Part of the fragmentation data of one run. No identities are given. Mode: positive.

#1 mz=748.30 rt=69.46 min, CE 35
m/z (Th) = 355.10 417.38 474.35 549.06 633.15 634.19 661.13 713.32 729.62 730.31
abundance = 13.01 5.27 4.43 5.52 5.00 56.98 11.95 5.95 5.14 100.00

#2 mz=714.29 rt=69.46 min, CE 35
m/z (Th) = 240.11 241.12 356.17 357.21 358.24 384.19 385.23 386.25 504.35 685.37
abundance = 7.09 53.71 8.91 12.95 7.21 15.45 25.15 100.00 8.92 7.34

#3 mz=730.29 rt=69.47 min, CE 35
m/z (Th) = 229.07 376.17 384.02 402.18 502.23 549.06 590.22 702.30 711.41 712.27
abundance = 100.00 18.85 10.22 6.89 10.95 22.12 8.98 20.47 5.68 27.56

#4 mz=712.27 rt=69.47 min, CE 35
m/z (Th) = 211.10 239.13 340.29 356.10 384.15 417.22 503.32 531.19 549.25 684.31
abundance = 11.94 16.41 8.37 49.83 100.00 22.71 32.35 13.95 6.08 14.69

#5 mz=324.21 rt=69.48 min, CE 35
m/z (Th) = 212.09 268.23 306.08
abundance = 2.40 100.00 2.27

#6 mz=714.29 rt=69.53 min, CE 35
m/z (Th) = 240.06 241.09 268.16 357.16 358.26 384.15 385.10 386.16 504.36 686.28
abundance = 5.53 57.96 6.74 8.79 6.48 14.94 15.17 100.00 7.56 5.93

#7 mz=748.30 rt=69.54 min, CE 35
m/z (Th) = 229.14 355.16 417.06 453.07 633.35 634.24 661.17 712.26 713.12 730.22
abundance = 7.04 19.62 5.60 5.56 10.89 46.92 20.25 5.37 9.11 100.00

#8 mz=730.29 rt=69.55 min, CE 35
m/z (Th) = 229.08 376.26 384.04 402.06 500.13 502.21 549.14 590.21 702.34 712.20
abundance = 100.00 19.93 4.14 5.57 4.64 11.63 26.66 10.25 9.39 28.03

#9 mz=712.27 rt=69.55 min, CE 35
m/z (Th) = 211.14 239.07 340.26 356.19 384.15 417.25 503.29 531.12 549.26 684.32
abundance = 7.73 18.90 6.45 47.61 100.00 18.30 19.19 8.50 7.39 12.19

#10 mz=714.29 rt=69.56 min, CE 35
m/z (Th) = 240.95 242.17 268.11 358.26 385.40 386.15 387.18 505.35 533.36 686.09
abundance = 53.96 7.68 7.09 4.29 5.94 100.00 32.86 5.38 2.77 2.95

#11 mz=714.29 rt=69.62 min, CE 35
m/z (Th) = 239.18 240.99 356.17 357.16 358.29 384.19 385.23 386.18 504.33 505.26
abundance = 5.72 45.65 8.94 5.84 6.49 18.97 23.18 100.00 7.22 6.74

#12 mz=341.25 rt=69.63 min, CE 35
m/z (Th) = 246.99 307.09 325.21
abundance = 2.35 2.97 100.00

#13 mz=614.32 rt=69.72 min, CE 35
m/z (Th) = 349.46 384.29 415.20 423.54 434.22 525.15 546.69 588.38 595.98 596.89
abundance = 33.13 41.92 40.31 63.53 50.98 70.17 41.41 38.53 97.31 100.00

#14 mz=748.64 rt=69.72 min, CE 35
m/z (Th) = 309.10 355.05 417.06 500.27 632.81 634.14 661.26 673.10 675.28 730.25
abundance = 7.28 5.91 4.34 4.50 6.88 56.35 4.46 5.18 4.27 100.00

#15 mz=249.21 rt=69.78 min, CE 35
m/z (Th) = 100.89 114.88 116.89 172.91 174.96 188.84 190.94 208.02 221.06 231.02
abundance = 4.71 26.76 12.78 100.00 9.91 3.75 2.65 3.37 2.72 26.05

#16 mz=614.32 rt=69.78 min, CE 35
m/z (Th) = 243.00 298.34 306.26 307.52 311.12 331.27 407.34 518.33 596.17 597.21
abundance = 52.00 49.12 77.25 100.00 60.89 56.10 55.81 82.13 99.41 50.93

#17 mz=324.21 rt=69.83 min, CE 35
m/z (Th) = 212.16 268.15
abundance = 3.08 100.00

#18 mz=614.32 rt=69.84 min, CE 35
m/z (Th) = 249.27 347.01 398.99 415.46 453.62 504.77 561.95 577.69 578.88 596.20
abundance = 33.47 31.37 30.62 83.84 61.67 43.29 31.42 100.00 43.95 97.90

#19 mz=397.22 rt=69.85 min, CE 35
m/z (Th) = 241.15 271.10 276.31 277.34 303.17 338.77 339.37 353.33 379.19 380.31
abundance = 4.53 4.04 43.04 11.00 2.83 2.91 3.34 3.09 100.00 2.84

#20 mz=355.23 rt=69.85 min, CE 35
m/z (Th) = 225.09 233.23 241.05 254.89 267.18 313.77 319.25 327.22 331.43 337.19
abundance = 2.31 2.26 2.69 2.41 2.41 20.32 4.84 5.22 4.11 100.00

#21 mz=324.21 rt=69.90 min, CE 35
m/z (Th) = 212.12 268.14
abundance = 3.36 100.00

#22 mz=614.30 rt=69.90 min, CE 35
m/z (Th) = 349.01 420.81 440.16 455.05 490.51 512.64 550.92 552.43 554.47 567.67
abundance = 65.62 47.09 59.81 49.95 100.00 46.68 44.82 45.73 59.72 47.14

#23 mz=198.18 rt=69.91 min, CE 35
m/z (Th) = 68.90 80.88 82.87 92.94 94.94 97.01 106.96 110.92 120.96 179.98
abundance = 45.53 46.09 75.24 51.07 44.17 100.00 52.29 46.04 49.98 46.73

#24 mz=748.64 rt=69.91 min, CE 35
m/z (Th) = 282.98 577.42 627.31 634.12 677.72 716.30 717.64 730.12 730.97 734.44
abundance = 28.08 31.30 19.78 73.10 24.41 57.86 48.63 100.00 29.27 25.83

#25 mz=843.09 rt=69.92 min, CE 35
m/z (Th) = 503.33 611.30 647.24 653.12 662.15 680.50 738.03 762.46 803.71 824.61
abundance = 72.61 69.19 40.09 53.08 93.21 35.91 48.22 50.39 41.94 100.00

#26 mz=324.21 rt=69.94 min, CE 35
m/z (Th) = 212.00 268.17
abundance = 3.11 100.00

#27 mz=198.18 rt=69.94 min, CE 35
m/z (Th) = 68.83 80.89 82.94 92.84 94.97 96.92 106.95 113.91 121.03 180.06
abundance = 69.04 48.88 94.38 49.95 49.54 100.00 57.81 41.21 38.62 45.61

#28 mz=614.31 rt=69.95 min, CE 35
m/z (Th) = 320.24 351.87 436.18 438.46 502.57 505.66 573.00 578.34 596.11 597.21
abundance = 15.75 12.78 13.42 15.09 12.65 11.80 11.91 18.98 100.00 19.67

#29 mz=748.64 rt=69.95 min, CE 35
m/z (Th) = 329.30 509.23 584.44 634.04 636.33 655.48 702.06 716.37 730.04 730.70
abundance = 33.57 53.12 38.18 100.00 34.69 28.78 47.71 46.97 47.85 32.84

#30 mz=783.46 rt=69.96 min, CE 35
m/z (Th) = 396.38 453.44 467.12 526.29 540.39 554.28 685.45 710.16 725.76 765.48
abundance = 5.74 4.90 5.06 6.46 6.63 100.00 4.07 5.51 3.92 31.98

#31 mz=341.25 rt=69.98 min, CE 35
m/z (Th) = 307.20 325.22
abundance = 5.64 100.00

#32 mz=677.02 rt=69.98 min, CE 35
m/z (Th) = 309.29 355.44 404.61 420.34 570.20 602.46 617.63 640.66 658.67 668.43
abundance = 20.94 28.27 17.10 18.58 45.02 22.55 31.96 17.19 100.00 37.01

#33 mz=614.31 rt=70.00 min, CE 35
m/z (Th) = 322.49 433.43 461.47 515.88 535.96 554.51 575.78 578.35 595.89 597.16
abundance = 51.51 70.36 66.21 44.80 44.04 47.58 43.90 43.19 100.00 51.03

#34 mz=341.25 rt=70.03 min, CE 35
m/z (Th) = 307.28 325.22
abundance = 3.85 100.00

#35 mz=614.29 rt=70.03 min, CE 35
m/z (Th) = 302.32 343.75 349.50 380.44 415.26 475.72 494.02 552.65 570.51 596.09
abundance = 41.55 24.91 24.16 25.98 43.48 24.96 52.39 44.14 24.77 100.00

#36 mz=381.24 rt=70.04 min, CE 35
m/z (Th) = 200.69 238.98 293.13 308.47 319.36 322.94 335.14 353.35 363.23 372.40
abundance = 4.06 4.52 3.16 6.05 4.12 4.42 6.65 3.46 100.00 2.67

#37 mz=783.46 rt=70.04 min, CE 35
m/z (Th) = 396.09 448.78 452.90 467.17 516.30 526.24 554.31 723.25 744.32 765.48
abundance = 3.96 3.07 6.69 3.39 3.92 8.62 100.00 5.51 3.80 54.54

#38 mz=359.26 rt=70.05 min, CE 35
m/z (Th) = 151.14 228.90 251.39 271.00 275.09 310.28 313.22 323.19 330.52 341.24
abundance = 5.19 3.77 8.01 4.06 4.88 5.33 4.28 4.94 5.38 100.00

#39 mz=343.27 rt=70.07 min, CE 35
m/z (Th) = 307.29 325.19
abundance = 3.36 100.00

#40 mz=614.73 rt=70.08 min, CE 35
m/z (Th) = 267.09 282.96 367.28 524.15 551.27 554.41 568.47 596.26 597.32 614.69
abundance = 30.08 23.60 34.11 32.20 19.48 21.83 22.33 100.00 63.92 34.01

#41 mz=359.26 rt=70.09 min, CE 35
m/z (Th) = 122.86 158.96 251.23 265.41 323.28 340.56 341.26 343.40 350.37 353.54
abundance = 3.80 3.05 6.68 3.64 11.76 4.97 100.00 3.21 6.50 3.75

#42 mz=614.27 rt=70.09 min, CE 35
m/z (Th) = 307.17 349.26 527.46 531.60 549.46 567.21 568.38 584.48 589.66 596.15
abundance = 34.33 42.68 49.71 37.26 28.05 35.30 72.02 54.74 35.08 100.00

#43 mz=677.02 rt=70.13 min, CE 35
m/z (Th) = 411.43 421.24 428.19 443.14 528.05 616.84 629.74 644.74 658.40 659.44
abundance = 45.46 26.00 27.03 26.37 45.97 25.54 35.60 66.41 100.00 33.25

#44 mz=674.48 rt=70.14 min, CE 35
m/z (Th) = 358.22 475.31 493.13 535.74 628.09 630.34 638.17 644.21 655.90 657.28
abundance = 91.46 43.65 42.43 37.38 68.51 41.36 54.64 55.32 52.88 100.00

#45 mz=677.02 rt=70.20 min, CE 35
m/z (Th) = 361.45 363.20 439.64 484.45 522.94 583.94 645.21 653.01 658.28 659.46
abundance = 24.71 24.12 31.03 24.19 33.81 27.95 59.38 23.83 70.75 100.00

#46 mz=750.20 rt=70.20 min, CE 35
m/z (Th) = 270.10 473.06 479.21 495.78 599.45 619.10 620.75 646.62 731.55 732.44
abundance = 13.87 20.41 45.97 14.66 15.54 13.77 35.60 20.87 100.00 16.32

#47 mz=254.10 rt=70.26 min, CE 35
m/z (Th) = 145.90 176.07 188.09 194.14 205.97 217.98 226.20 235.98
abundance = 5.35 5.38 3.58 3.19 65.62 25.49 3.51 100.00

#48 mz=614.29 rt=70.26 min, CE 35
m/z (Th) = 399.40 434.14 453.61 454.83 516.49 518.14 554.46 596.22 597.48 605.84
abundance = 31.40 24.30 46.04 41.24 57.23 47.19 28.88 100.00 24.12 25.88

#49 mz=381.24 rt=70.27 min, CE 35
m/z (Th) = 209.00 218.95 281.09 290.17 291.14 308.39 321.18 345.29 349.10 363.22
abundance = 3.38 4.68 3.03 2.97 7.72 9.81 3.77 3.87 3.84 100.00

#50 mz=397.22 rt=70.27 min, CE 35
m/z (Th) = 255.21 307.17 337.07 339.17 351.08 353.17 361.29 378.53 379.28 380.20
abundance = 6.08 9.21 7.56 7.06 7.93 7.76 8.04 19.18 100.00 5.87

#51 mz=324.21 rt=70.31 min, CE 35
m/z (Th) = 212.16 268.10
abundance = 2.79 100.00

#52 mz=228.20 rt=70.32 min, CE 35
m/z (Th) = 94.97 96.95 109.02 146.99 151.03 175.10 182.11 193.10 210.08 211.04
abundance = 4.85 4.38 3.82 3.19 3.55 61.77 5.25 100.00 45.21 72.17

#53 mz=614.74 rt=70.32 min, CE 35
m/z (Th) = 231.11 369.37 446.10 453.30 507.32 544.54 559.02 561.36 595.96 597.23
abundance = 43.07 37.50 35.13 36.30 32.01 33.06 39.84 44.41 94.14 100.00

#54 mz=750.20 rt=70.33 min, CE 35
m/z (Th) = 309.04 410.40 422.16 499.46 528.18 678.27 708.00 717.66 723.32 731.09
abundance = 42.21 56.49 32.42 40.84 61.62 34.72 44.97 54.98 32.15 100.00

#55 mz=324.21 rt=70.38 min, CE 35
m/z (Th) = 212.03 268.13
abundance = 3.63 100.00

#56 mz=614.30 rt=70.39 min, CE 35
m/z (Th) = 305.19 349.35 429.52 442.05 452.26 468.62 523.87 527.58 596.41 597.58
abundance = 39.60 30.37 23.27 42.97 63.62 24.96 44.73 25.49 100.00 22.19

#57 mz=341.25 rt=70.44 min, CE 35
m/z (Th) = 307.18 325.29
abundance = 3.70 100.00

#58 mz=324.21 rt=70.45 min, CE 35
m/z (Th) = 212.04 268.12
abundance = 3.29 100.00

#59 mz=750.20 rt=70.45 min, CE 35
m/z (Th) = 313.35 557.12 594.25 630.56 634.62 691.29 704.20 706.73 730.88 732.59
abundance = 30.22 26.29 29.39 54.39 22.62 54.00 35.16 37.52 100.00 29.57

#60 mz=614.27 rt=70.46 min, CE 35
m/z (Th) = 265.82 468.20 571.26 578.25 589.84 594.36 596.04 596.64 597.36 599.65
abundance = 66.70 40.36 51.37 31.79 61.82 39.38 100.00 52.34 59.28 34.72

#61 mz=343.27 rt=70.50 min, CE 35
m/z (Th) = 307.28 325.23
abundance = 4.61 100.00

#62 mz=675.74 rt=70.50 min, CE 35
m/z (Th) = 327.21 406.28 409.16 447.46 466.49 490.45 595.62 624.95 652.83 657.35
abundance = 38.23 24.43 32.37 32.50 29.88 27.49 28.15 30.05 100.00 71.34

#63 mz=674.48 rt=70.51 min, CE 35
m/z (Th) = 363.27 380.76 425.35 512.60 588.21 628.10 638.02 656.43 657.28 674.54
abundance = 25.61 28.25 27.54 25.12 25.17 49.39 24.00 100.00 49.51 23.00

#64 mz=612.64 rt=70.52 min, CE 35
m/z (Th) = 265.25 305.41 347.52 508.15 531.08 552.19 568.92 593.82 594.43 595.33
abundance = 48.68 96.19 74.17 67.33 50.49 57.08 52.25 83.74 100.00 57.71

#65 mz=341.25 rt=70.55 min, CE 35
m/z (Th) = 307.26 325.23
abundance = 5.73 100.00

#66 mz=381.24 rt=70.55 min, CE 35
m/z (Th) = 250.98 266.97 278.71 291.00 308.37 335.03 345.19 353.43 363.28 371.93
abundance = 2.76 2.48 3.16 11.41 4.55 2.42 4.37 6.45 100.00 5.97

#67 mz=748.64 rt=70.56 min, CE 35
m/z (Th) = 520.26 631.13 639.48 650.32 667.61 712.30 716.26 728.99 730.31 731.27
abundance = 53.81 21.51 51.46 32.64 20.89 39.16 19.10 24.37 100.00 30.10

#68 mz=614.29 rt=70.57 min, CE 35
m/z (Th) = 421.86 441.63 468.54 517.91 551.13 567.59 587.20 596.12 597.17 600.62
abundance = 8.44 16.93 19.15 14.83 16.74 10.82 23.99 100.00 48.61 12.32

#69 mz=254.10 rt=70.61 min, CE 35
m/z (Th) = 145.93 175.95 188.04 194.08 206.03 208.00 218.05 225.98 235.96
abundance = 4.43 3.95 3.09 2.47 57.47 3.11 22.07 3.28 100.00

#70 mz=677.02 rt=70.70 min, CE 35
m/z (Th) = 236.94 477.11 481.48 494.65 515.12 610.44 620.77 633.97 658.02 659.27
abundance = 39.67 50.73 39.62 44.26 38.94 40.33 57.47 50.15 100.00 39.77

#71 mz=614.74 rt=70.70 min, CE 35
m/z (Th) = 371.22 387.90 435.07 484.34 492.23 540.65 545.39 586.37 596.15 597.15
abundance = 62.21 63.33 77.49 77.25 59.03 88.62 58.25 92.33 87.60 100.00

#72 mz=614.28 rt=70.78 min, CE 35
m/z (Th) = 254.22 353.41 415.23 452.20 525.77 567.99 568.81 572.17 578.89 596.27
abundance = 15.54 14.32 22.90 16.20 12.52 17.00 17.11 13.43 31.52 100.00

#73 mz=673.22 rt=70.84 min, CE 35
m/z (Th) = 319.20 338.97 390.92 429.30 464.49 570.08 619.85 627.06 636.11 655.19
abundance = 15.94 15.65 17.13 17.35 22.64 25.83 24.17 100.00 20.40 75.39

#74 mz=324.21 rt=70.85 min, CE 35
m/z (Th) = 212.06 268.10
abundance = 3.91 100.00

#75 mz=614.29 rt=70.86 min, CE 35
m/z (Th) = 291.19 365.09 567.83 578.11 582.64 585.45 595.23 596.21 597.31 604.66
abundance = 46.63 96.24 52.05 94.14 47.51 96.97 81.93 100.00 51.07 57.52

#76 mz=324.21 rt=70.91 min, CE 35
m/z (Th) = 212.09 268.13
abundance = 2.65 100.00

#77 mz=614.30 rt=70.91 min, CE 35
m/z (Th) = 305.25 307.20 421.24 428.28 510.70 561.29 578.17 582.51 596.04 597.68
abundance = 13.55 20.62 14.09 19.89 36.89 17.30 29.32 17.79 100.00 12.52

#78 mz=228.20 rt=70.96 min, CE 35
m/z (Th) = 94.97 97.01 109.03 129.01 146.98 151.11 175.05 193.09 210.18 211.08
abundance = 4.06 4.56 4.36 2.71 3.77 2.92 54.30 100.00 47.85 63.23

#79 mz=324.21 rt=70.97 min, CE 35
m/z (Th) = 212.01 268.12
abundance = 2.46 100.00

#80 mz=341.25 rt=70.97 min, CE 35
m/z (Th) = 307.15 325.23
abundance = 4.30 100.00

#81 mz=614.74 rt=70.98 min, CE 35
m/z (Th) = 308.54 526.84 553.70 555.37 570.31 578.21 581.17 591.40 596.12 597.25
abundance = 13.61 19.92 56.40 27.20 16.16 33.03 17.43 16.44 100.00 64.60

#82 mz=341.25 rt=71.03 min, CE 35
m/z (Th) = 307.13 325.21
abundance = 3.49 100.00

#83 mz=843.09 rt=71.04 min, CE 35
m/z (Th) = 492.76 618.23 625.50 680.46 783.85 798.46 807.82 810.48 815.98 824.85
abundance = 22.75 42.24 23.80 41.70 49.17 17.81 19.21 47.49 25.32 100.00

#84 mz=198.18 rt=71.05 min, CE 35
m/z (Th) = 68.91 80.90 82.87 92.90 94.85 96.94 99.95 106.94 120.96 180.07
abundance = 42.68 47.29 100.00 37.87 38.92 80.71 36.74 52.20 52.20 61.08

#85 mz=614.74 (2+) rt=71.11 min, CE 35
m/z (Th) = 345.22 427.63 429.50 453.12 555.28 576.50 582.32 592.04 596.14 597.19
abundance = 17.25 27.12 20.14 16.96 37.40 59.62 90.43 23.35 61.52 100.00

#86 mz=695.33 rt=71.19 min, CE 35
m/z (Th) = 257.18 411.16 431.18 445.22 497.31 533.13 537.32 641.46 659.16 677.24
abundance = 17.29 14.20 12.33 17.18 14.44 38.92 14.70 13.49 25.95 100.00

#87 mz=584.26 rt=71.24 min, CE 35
m/z (Th) = 304.18 402.18 403.23 404.25 511.34 539.38 555.32 565.29 566.31 568.33
abundance = 18.62 100.00 35.57 8.69 8.73 12.92 14.44 22.85 15.60 11.01

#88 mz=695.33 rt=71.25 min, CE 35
m/z (Th) = 255.29 285.28 445.27 515.17 519.32 533.11 623.06 641.17 659.27 677.09
abundance = 9.54 19.10 11.90 26.61 10.59 19.15 9.30 12.22 45.68 100.00

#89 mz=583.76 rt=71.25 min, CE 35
m/z (Th) = 304.22 402.24 403.20 510.32 511.34 539.37 555.31 565.36 566.32 568.32
abundance = 17.22 100.00 32.42 9.96 9.30 11.39 13.71 21.95 14.50 9.48

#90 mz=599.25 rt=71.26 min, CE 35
m/z (Th) = 386.19 403.16 404.33 418.29 464.30 563.40 571.36 581.27 582.35 584.19
abundance = 35.23 3.19 10.03 5.08 7.33 3.49 6.10 100.00 10.00 3.47

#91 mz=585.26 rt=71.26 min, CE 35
m/z (Th) = 304.11 305.14 402.19 403.25 404.25 540.34 556.26 566.32 567.30 569.36
abundance = 11.21 12.24 41.89 100.00 27.37 15.87 20.19 32.10 15.81 13.11

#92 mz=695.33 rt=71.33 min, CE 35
m/z (Th) = 227.25 283.16 285.09 471.34 515.21 533.26 641.22 659.32 676.54 677.36
abundance = 13.68 16.72 14.12 16.28 24.41 36.55 26.44 100.00 14.09 90.43

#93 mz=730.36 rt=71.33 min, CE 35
m/z (Th) = 393.23 471.20 497.37 515.29 533.22 623.16 641.26 659.13 677.24 695.19
abundance = 21.84 28.96 18.77 45.07 37.21 22.17 51.66 66.06 60.89 100.00

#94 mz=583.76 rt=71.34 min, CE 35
m/z (Th) = 280.14 304.14 402.23 403.24 510.33 539.26 555.31 565.28 566.29 568.30
abundance = 10.04 18.70 100.00 31.69 8.40 11.59 13.40 21.39 13.77 8.92

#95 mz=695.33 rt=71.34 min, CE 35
m/z (Th) = 254.96 412.44 446.23 516.42 534.34 642.32 659.27 660.36 677.34 678.26
abundance = 14.44 15.66 37.06 23.39 21.78 33.03 17.72 64.06 30.20 100.00

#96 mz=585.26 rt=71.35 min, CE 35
m/z (Th) = 402.25 403.24 404.26 511.30 512.33 540.34 556.33 566.32 567.34 569.32
abundance = 40.28 100.00 27.59 11.58 11.18 14.61 17.80 29.35 15.56 11.39

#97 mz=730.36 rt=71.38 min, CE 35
m/z (Th) = 393.29 411.29 515.31 519.24 537.27 555.28 641.27 659.33 677.32 695.29
abundance = 33.57 17.77 41.63 17.26 20.01 21.04 33.72 100.00 56.30 91.50

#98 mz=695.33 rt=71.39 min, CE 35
m/z (Th) = 516.37 533.23 538.55 556.38 605.48 642.08 659.64 660.45 677.60 678.37
abundance = 21.25 18.33 15.78 17.91 14.54 47.53 17.19 26.12 100.00 51.61

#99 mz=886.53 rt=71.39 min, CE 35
m/z (Th) = 302.09 544.40 582.63 632.23 656.63 705.41 778.18 814.24 841.63 868.31
abundance = 12.50 3.98 5.67 2.92 2.92 6.29 3.69 2.64 4.24 100.00

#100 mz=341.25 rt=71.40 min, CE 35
m/z (Th) = 282.22 307.25 325.22
abundance = 4.00 4.82 100.00

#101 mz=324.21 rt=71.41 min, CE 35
m/z (Th) = 212.02 268.15
abundance = 2.70 100.00

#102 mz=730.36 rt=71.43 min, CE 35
m/z (Th) = 393.19 497.23 515.33 533.32 623.15 641.31 659.37 677.32 695.23 712.51
abundance = 21.04 27.73 35.13 34.84 31.84 55.03 83.45 60.40 100.00 25.15

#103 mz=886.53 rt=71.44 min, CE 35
m/z (Th) = 270.25 549.13 571.62 573.23 579.74 711.89 716.01 806.35 810.54 868.31
abundance = 13.55 5.83 4.67 4.33 6.94 13.29 5.45 5.70 3.72 100.00

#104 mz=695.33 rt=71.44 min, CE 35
m/z (Th) = 430.52 445.02 446.23 642.43 659.14 660.28 661.40 677.31 678.29 679.45
abundance = 19.51 36.67 22.06 24.38 24.69 50.44 18.23 53.08 100.00 34.59

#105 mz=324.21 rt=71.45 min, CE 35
m/z (Th) = 212.10 268.15
abundance = 2.91 100.00

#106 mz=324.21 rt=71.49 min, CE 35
m/z (Th) = 212.10 268.12
abundance = 2.90 100.00

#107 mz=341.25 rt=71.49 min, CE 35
m/z (Th) = 282.28 307.30 325.23
abundance = 3.83 4.80 100.00

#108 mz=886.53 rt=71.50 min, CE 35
m/z (Th) = 302.14 559.58 694.43 788.88 822.30 824.50 839.59 858.50 867.05 868.45
abundance = 13.11 7.66 8.86 13.78 20.04 6.06 7.81 17.77 5.64 100.00

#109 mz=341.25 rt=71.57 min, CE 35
m/z (Th) = 307.25 325.24
abundance = 3.17 100.00

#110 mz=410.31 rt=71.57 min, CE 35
m/z (Th) = 290.30 291.28 368.34 392.37
abundance = 100.00 14.23 2.39 6.19

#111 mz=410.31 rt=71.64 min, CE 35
m/z (Th) = 290.35 291.41 392.44
abundance = 100.00 11.27 7.53

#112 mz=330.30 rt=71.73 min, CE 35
m/z (Th) = 210.17 240.22 285.66 289.03 294.18 298.30 312.16 313.13
abundance = 2.05 4.52 2.30 3.34 17.88 2.82 100.00 3.78

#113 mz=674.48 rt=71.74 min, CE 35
m/z (Th) = 209.15 219.12 455.03 473.29 534.17 580.61 592.55 642.82 646.85 656.75
abundance = 15.41 20.36 16.75 18.18 20.06 35.25 27.76 15.54 32.91 100.00

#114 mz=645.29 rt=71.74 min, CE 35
m/z (Th) = 341.22 476.10 478.15 492.06 496.14 510.06 569.32 595.25 613.22 627.11
abundance = 6.52 9.23 15.36 8.44 5.75 7.16 6.59 9.44 100.00 56.74

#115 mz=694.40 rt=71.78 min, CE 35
m/z (Th) = 260.95 353.13 497.40 572.46 633.21 659.11 675.34 676.46 677.20 679.49
abundance = 35.08 66.11 100.00 25.27 52.05 37.82 25.98 57.18 21.39 28.47

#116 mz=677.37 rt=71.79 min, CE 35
m/z (Th) = 307.32 341.29 397.14 419.13 455.41 495.30 513.40 615.33 645.18 659.03
abundance = 22.58 33.59 23.44 22.14 38.96 31.01 22.99 22.84 59.23 100.00

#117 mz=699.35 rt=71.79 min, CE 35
m/z (Th) = 365.19 421.14 537.35 538.43
abundance = 6.32 2.19 100.00 19.35

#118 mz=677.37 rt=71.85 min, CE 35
m/z (Th) = 283.45 436.25 471.17 496.49 514.79 520.42 627.06 644.82 658.30 659.43
abundance = 66.31 55.27 61.62 73.14 52.34 42.09 79.98 44.17 72.85 100.00

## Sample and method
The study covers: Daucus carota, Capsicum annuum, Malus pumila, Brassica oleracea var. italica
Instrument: LTQ-FT (Thermo Fisher Scientific)
Sample: isolate: KDRI2022_SE62_KP009; tissue: fruit; organism: Capsicum annuum
Study: LC-MS analysis of 15 vegetables and fruits
